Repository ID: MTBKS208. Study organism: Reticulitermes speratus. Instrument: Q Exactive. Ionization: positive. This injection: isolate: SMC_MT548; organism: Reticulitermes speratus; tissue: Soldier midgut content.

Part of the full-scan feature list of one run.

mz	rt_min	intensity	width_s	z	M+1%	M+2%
422.103	56.21	6.9e4	407	-	-	-
408.787	56.21	2.6e4	64	-	-	-
485.011	56.21	2.4e4	225	-	-	-
688.200	56.21	2.4e4	15	-	-	-
241.204	56.25	4.7e4	222	-	-	-
482.897	56.25	3.7e4	135	-	-	-
481.016	56.25	2.9e4	49	-	-	-
312.068	56.25	2.8e4	140	-	-	-
371.316	56.28	5.0e4	71	-	-	-
295.152	56.31	7.1e4	370	-	-	-
363.994	56.31	3.3e4	97	-	-	-
615.488	56.31	2.9e4	73	-	-	-
416.169	56.31	2.7e4	26	-	-	-
336.238	56.31	2.4e4	21	-	-	-
288.217	56.31	2.3e4	46	-	-	-
484.898	56.35	3.8e4	42	-	-	-
529.858	56.35	2.8e4	142	-	-	-
381.018	56.35	2.3e4	140	-	-	-
471.043	56.38	2.4e4	40	-	-	-
304.225	56.42	3.7e4	79	-	-	-
287.238	56.42	2.6e4	20	-	-	-
456.220	56.46	9.9e4	423	-	-	-
304.272	56.46	3.3e4	19	-	-	-
747.567	56.46	2.6e4	111	-	-	-
278.102	56.49	4.1e4	259	-	-	-
408.051	56.49	3.9e4	310	-	-	-
275.015	56.53	2.7e4	86	-	-	-
635.962	56.53	2.7e4	111	-	-	-
483.409	56.53	2.4e4	125	-	-	-
532.856	56.53	2.3e4	84	-	-	-
424.025	56.56	4.4e4	18	-	-	-
687.878	56.59	7.8e4	50	-	-	-
244.191	56.59	5.1e4	541	-	-	-
321.246	56.59	4.8e4	213	-	-	-
304.303	56.59	3.8e4	14	-	-	-
378.264	56.59	3.5e4	58	-	-	-
570.909	56.59	2.6e4	39	-	-	-
470.812	56.62	4.3e4	27	-	-	-
685.881	56.62	2.5e4	10	-	-	-
373.129	56.73	3.0e4	50	-	-	-
384.347	56.76	8.3e4	701	-	-	-
347.993	56.76	3.0e4	218	-	-	-
461.981	56.79	2.5e4	54	-	-	-
483.409	56.83	2.3e4	165	-	-	-
630.771	56.86	6.1e4	31	-	-	-
627.820	56.86	4.7e4	110	-	-	-
242.035	56.86	3.5e4	181	-	-	-
304.189	56.86	3.3e4	67	-	-	-
410.787	56.86	2.7e4	127	-	-	-
304.200	56.86	2.4e4	13	-	-	-
470.846	56.89	1.0e5	121	-	-	-
572.908	56.89	1.0e5	36	-	-	-
644.823	56.89	3.3e4	13	-	-	-
686.835	56.89	3.0e4	64	-	-	-
659.514	56.89	3.0e4	244	-	-	-
416.179	56.89	2.3e4	34	-	-	-
251.998	56.89	2.3e4	208	-	-	-
648.010	56.93	2.4e4	95	-	-	-
364.986	56.97	1.0e5	449	-	-	-
581.830	56.97	6.4e4	195	-	-	-
253.034	56.97	4.1e4	356	-	-	-
226.180	56.97	4.1e4	118	-	-	-
304.306	56.97	3.9e4	95	-	-	-
514.093	56.97	3.5e4	25	-	-	-
370.130	56.97	2.5e4	79	-	-	-
251.037	57.01	1.1e5	477	-	-	-
359.993	57.01	1.0e5	80	-	-	-
358.995	57.01	3.7e4	82	-	-	-
418.976	57.01	2.8e4	31	-	-	-
344.105	57.01	2.3e4	152	-	-	-
287.238	57.04	3.0e4	38	-	-	-
790.589	57.08	3.3e4	113	-	-	-
489.010	57.08	2.6e4	91	-	-	-
445.408	57.08	2.5e4	167	-	-	-
357.300	57.12	5.1e4	649	-	-	-
833.242	57.12	3.2e4	168	-	-	-
428.048	57.12	3.0e4	360	3	70	-
457.223	57.12	2.8e4	253	-	-	-
336.105	57.14	3.4e4	19	-	-	-
470.351	57.14	2.7e4	27	-	-	-
521.773	57.18	3.4e4	101	-	-	-
372.101	57.18	3.1e4	72	-	-	-
354.933	57.18	2.4e4	102	-	-	-
499.037	57.21	7.5e4	346	-	-	-
631.963	57.21	6.9e4	86	-	-	-
292.133	57.21	3.3e4	42	-	-	-
241.705	57.21	2.3e4	36	-	-	-
382.110	57.25	4.2e4	230	-	-	-
405.926	57.25	2.9e4	210	-	-	-
386.223	57.25	2.6e4	133	-	-	-
570.909	57.25	2.4e4	55	-	-	-
601.914	57.28	2.4e4	88	-	-	-
238.064	57.32	5.4e4	202	-	-	-
361.994	57.32	3.5e4	69	-	-	-
266.233	57.36	2.3e4	143	-	-	-
466.850	57.39	2.7e4	69	-	-	-
378.978	57.42	1.1e5	379	1	25	-
394.068	57.42	6.8e4	254	-	-	-
551.799	57.42	4.5e4	79	-	-	-
462.916	57.42	2.7e4	25	-	-	-
481.889	57.47	5.7e4	29	-	-	-
391.070	57.50	5.7e4	17	-	-	-
657.925	57.50	3.5e4	97	-	-	-
418.976	57.50	2.4e4	15	-	-	-
335.221	57.50	2.4e4	141	-	-	-
396.030	57.53	3.0e4	202	-	-	-
318.228	57.53	2.7e4	145	-	-	-
468.846	57.57	8.1e4	175	-	-	-
481.016	57.57	2.5e4	42	-	-	-
363.967	57.61	6.8e4	296	-	-	-
438.077	57.61	5.1e4	280	-	-	-
328.285	57.67	4.1e4	86	-	-	-
259.071	57.67	2.8e4	178	-	-	-
382.022	57.70	5.4e4	169	-	-	-
511.848	57.74	9.2e4	249	1	35	-
587.952	57.77	4.0e4	117	-	-	-
492.991	57.77	2.8e4	23	-	-	-
703.540	57.77	2.8e4	99	-	-	-
408.817	57.77	2.6e4	52	-	-	-
304.267	57.81	9.1e4	147	-	-	-
355.118	57.81	4.3e4	198	-	-	-
535.825	57.81	4.0e4	262	-	-	-
467.835	57.81	3.9e4	55	-	-	-
267.159	57.81	3.6e4	42	-	-	-
236.113	57.81	3.2e4	59	-	-	-
313.143	57.81	3.1e4	278	-	-	-
655.925	57.81	2.9e4	118	-	-	-
532.899	57.81	2.9e4	95	-	-	-
287.238	57.81	2.9e4	30	-	-	-
626.776	57.81	2.7e4	80	-	-	-
447.347	57.85	2.6e4	94	-	-	-
614.181	57.85	2.4e4	135	-	-	-
239.200	57.85	2.4e4	203	-	-	-
378.019	57.89	9.8e4	356	-	-	-
583.994	57.89	5.0e4	98	-	-	-
243.043	57.89	4.2e4	216	-	-	-
292.154	57.89	3.6e4	305	-	-	-
270.068	57.92	1.0e5	462	-	-	-
527.435	57.92	2.6e4	126	-	-	-
417.978	57.92	2.3e4	42	-	-	-
235.099	57.96	3.6e4	99	-	-	-
304.225	57.96	3.4e4	36	-	-	-
634.961	57.99	7.1e4	213	-	-	-
252.102	57.99	3.5e4	137	-	-	-
362.045	58.03	4.2e4	110	-	-	-
273.122	58.03	4.1e4	95	-	-	-
304.309	58.03	3.8e4	22	-	-	-
686.834	58.03	2.6e4	22	-	-	-
597.804	58.06	1.1e5	264	-	-	-
687.878	58.06	6.9e4	32	-	-	-
272.065	58.06	3.6e4	358	-	-	-
335.972	58.06	2.8e4	298	-	-	-
330.079	58.06	2.7e4	152	-	-	-
648.010	58.06	2.3e4	63	-	-	-
565.851	58.10	2.6e4	105	-	-	-
227.164	58.10	2.3e4	145	-	-	-
335.085	58.13	3.2e4	314	-	-	-
527.907	58.13	2.6e4	42	-	-	-
373.999	58.13	2.3e4	10	-	-	-
304.305	58.17	3.8e4	46	-	-	-
236.173	58.17	2.7e4	195	-	-	-
257.095	58.17	2.3e4	209	-	-	-
304.263	58.23	5.2e4	44	-	-	-
531.854	58.26	1.2e5	167	-	-	-
552.875	58.26	3.1e4	50	-	-	-
288.217	58.26	2.4e4	69	-	-	-
569.907	58.30	8.3e4	243	-	-	-
276.121	58.30	6.6e4	233	-	-	-
690.829	58.30	4.4e4	12	-	-	-
528.875	58.30	4.1e4	12	-	-	-
427.815	58.30	3.3e4	78	-	-	-
421.025	58.30	2.6e4	50	-	-	-
302.233	58.30	2.3e4	226	-	-	-
453.784	58.33	6.5e4	71	-	-	-
281.100	58.33	6.0e4	399	-	-	-
590.927	58.33	5.0e4	78	-	-	-
446.007	58.33	3.2e4	134	-	-	-
287.205	58.33	3.1e4	93	-	-	-
555.853	58.33	2.9e4	10	-	-	-
359.947	58.33	2.4e4	82	-	-	-
554.773	58.33	2.3e4	139	-	-	-
304.234	58.37	7.9e4	61	-	-	-
598.046	58.37	5.6e4	157	-	-	-
239.164	58.41	3.4e4	21	-	-	-
304.309	58.41	3.3e4	30	-	-	-
238.050	58.41	2.7e4	110	-	-	-
285.154	58.44	8.1e4	278	-	-	-
481.016	58.44	2.9e4	36	-	-	-
680.481	58.48	3.1e4	70	-	-	-
595.809	58.51	2.8e4	72	-	-	-
414.270	58.51	2.5e4	143	-	-	-
541.947	58.54	7.2e4	77	-	-	-
396.162	58.54	4.8e4	330	-	-	-
536.994	58.54	4.4e4	64	-	-	-
472.841	58.54	3.8e4	49	-	-	-
262.069	58.54	3.3e4	159	-	-	-
254.212	58.54	3.1e4	32	-	-	-
412.074	58.54	2.3e4	52	-	-	-
601.969	58.58	2.9e4	78	-	-	-
412.178	58.62	6.2e4	214	-	-	-
